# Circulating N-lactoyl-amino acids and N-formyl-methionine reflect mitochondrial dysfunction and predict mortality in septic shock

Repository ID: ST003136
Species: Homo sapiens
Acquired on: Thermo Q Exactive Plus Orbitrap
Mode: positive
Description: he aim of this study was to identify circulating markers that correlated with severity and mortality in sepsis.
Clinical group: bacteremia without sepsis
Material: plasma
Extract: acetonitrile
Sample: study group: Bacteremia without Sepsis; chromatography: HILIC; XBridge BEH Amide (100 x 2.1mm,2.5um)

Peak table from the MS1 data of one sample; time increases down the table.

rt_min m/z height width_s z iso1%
2.41 164.038 5.9e4 12 - -
2.41 117.070 5.9e4 18 - -
2.41 292.025 5.3e4 24 - -
2.41 143.082 5.3e4 35 - -
2.41 278.175 5.1e4 14 - -
2.41 235.174 5.1e4 10 - -
2.41 263.188 5.0e4 8 - -
2.41 416.353 5.0e4 28 - -
2.43 265.194 3.2e5 13 - -
2.43 129.066 1.9e5 10 - -
2.43 84.044 1.8e5 54 - -
2.43 867.646 1.1e5 17 1 69
2.43 201.127 1.0e5 12 - -
2.43 416.293 9.0e4 22 - -
2.43 112.051 8.9e4 7 - -
2.43 488.213 7.5e4 19 - -
2.43 650.320 7.5e4 31 - -
2.43 203.179 7.4e4 24 - -
2.43 142.098 7.4e4 12 - -
2.43 95.024 6.3e4 11 - -
2.43 358.143 5.8e4 23 - -
2.43 120.057 5.5e4 11 - -
2.43 472.220 5.4e4 11 - -
2.43 122.096 5.4e4 85 - -
2.43 202.107 5.3e4 12 - -
2.43 514.283 5.2e4 29 - -
2.45 109.032 1.5e5 7 - -
2.45 173.081 9.3e4 13 - -
2.45 342.173 5.1e4 26 - -
2.45 191.091 5.1e4 11 - -
2.47 145.097 2.4e5 12 - -
2.47 141.004 2.0e5 12 - -
2.47 264.341 9.3e4 8 - -
2.47 264.173 8.9e4 14 - -
2.47 264.169 5.8e4 12 - -
2.49 266.202 9.4e5 13 1 6
2.49 260.059 2.1e5 13 - -
2.49 264.215 1.8e5 13 1 18
2.49 265.184 8.1e4 12 - -
2.49 133.065 6.9e4 12 - -
